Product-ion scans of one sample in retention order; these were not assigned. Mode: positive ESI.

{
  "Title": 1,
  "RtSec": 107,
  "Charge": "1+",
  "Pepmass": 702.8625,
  "mz": [90.977, 158.964, 226.951, 242.925, 294.939, 362.926, 430.914],
  "i": [80, 146, 999, 11, 64, 184, 43]
}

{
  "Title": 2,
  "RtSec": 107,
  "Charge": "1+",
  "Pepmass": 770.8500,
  "mz": [90.977, 158.964, 226.951, 242.926, 294.939, 335.409, 362.926, 430.913, 498.900],
  "i": [66, 137, 999, 16, 73, 12, 270, 111, 11]
}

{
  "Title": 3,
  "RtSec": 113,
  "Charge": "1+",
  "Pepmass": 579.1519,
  "mz": [54.048, 164.185, 335.373, 335.415, 373.090, 391.101, 399.089, 417.098, 525.312, 561.148, 579.152],
  "i": [58, 66, 108, 216, 186, 200, 183, 384, 67, 113, 999]
}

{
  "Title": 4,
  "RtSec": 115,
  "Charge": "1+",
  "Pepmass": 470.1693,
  "mz": [55.926, 136.062, 181.050, 182.819, 262.805, 271.757, 335.369, 335.407, 470.170],
  "i": [32, 999, 37, 35, 33, 44, 64, 118, 264]
}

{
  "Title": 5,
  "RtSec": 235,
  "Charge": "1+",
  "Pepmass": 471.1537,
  "mz": [82.914, 100.090, 112.873, 158.997, 177.007, 263.095, 271.718, 273.077, 281.106, 291.090, 305.106, 323.116, 335.316, 335.359, 341.128, 346.134, 365.126, 425.148, 443.157, 471.157],
  "i": [38, 34, 34, 111, 86, 78, 35, 35, 63, 67, 625, 548, 68, 115, 105, 48, 298, 999, 65, 99]
}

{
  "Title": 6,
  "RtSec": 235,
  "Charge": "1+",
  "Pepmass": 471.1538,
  "mz": [57.072, 60.014, 83.900, 98.976, 123.921, 142.046, 147.043, 158.996, 177.007, 219.019, 223.945, 263.095, 265.024, 281.105, 291.090, 305.106, 323.116, 341.127, 346.132, 365.127, 425.148, 443.156, 471.158],
  "i": [17, 19, 21, 32, 19, 24, 21, 124, 77, 50, 21, 57, 52, 35, 63, 570, 566, 70, 26, 268, 999, 50, 111]
}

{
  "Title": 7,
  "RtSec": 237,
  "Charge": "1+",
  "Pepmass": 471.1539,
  "mz": [51.029, 125.056, 219.031, 305.106, 323.116, 341.128, 365.127, 425.148, 471.153],
  "i": [46, 65, 57, 247, 497, 155, 218, 999, 119]
}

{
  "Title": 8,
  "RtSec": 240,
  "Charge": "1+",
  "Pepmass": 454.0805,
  "mz": [51.016, 56.963, 82.056, 88.040, 133.028, 149.023, 153.018, 165.054, 166.062, 182.974, 195.029, 200.985, 212.939, 261.022, 270.043, 275.036, 303.032, 321.042, 331.027, 335.316, 335.355, 347.022, 349.037, 365.031, 366.999, 367.048, 454.079],
  "i": [28, 33, 31, 419, 47, 41, 190, 176, 211, 60, 40, 99, 36, 60, 100, 51, 143, 46, 143, 79, 112, 48, 999, 47, 80, 351, 106]
}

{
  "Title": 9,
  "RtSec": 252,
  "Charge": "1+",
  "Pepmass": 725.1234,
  "mz": [64.065, 82.915, 219.017, 237.028, 260.173, 273.029, 297.028, 335.307, 335.350, 363.060, 381.069, 391.035, 663.151, 678.443, 679.006, 679.116],
  "i": [58, 73, 348, 481, 73, 85, 129, 176, 197, 999, 628, 126, 76, 79, 96, 546]
}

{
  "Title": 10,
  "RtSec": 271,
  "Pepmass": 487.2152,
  "mz": [110.863, 185.042, 250.016, 317.971, 324.024, 325.031, 348.971, 355.173, 373.152, 395.133, 487.214],
  "i": [6, 96, 7, 7, 26, 158, 8, 8, 15, 15, 999]
}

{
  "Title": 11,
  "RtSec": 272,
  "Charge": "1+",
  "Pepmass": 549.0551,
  "mz": [91.863, 133.042, 340.999, 359.007, 377.018, 395.029, 401.017, 419.028, 428.905, 445.043, 455.216, 485.036, 503.050, 521.060, 539.458, 543.191],
  "i": [31, 27, 87, 142, 999, 243, 45, 48, 28, 82, 28, 66, 709, 169, 34, 40]
}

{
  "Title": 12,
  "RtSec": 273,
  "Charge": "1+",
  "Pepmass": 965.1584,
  "mz": [185.043, 237.928, 237.957, 325.031, 336.701, 487.085, 501.061, 580.474, 670.606, 687.440, 746.250, 777.949, 853.471],
  "i": [40, 40, 44, 578, 45, 999, 297, 40, 48, 43, 64, 44, 50]
}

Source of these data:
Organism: Argentina anserina
MS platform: Orbitrap Fusion
Setting: botanical garden, adult live plants
Material: flower
Study: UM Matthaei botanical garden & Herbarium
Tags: Plant peptides
Repository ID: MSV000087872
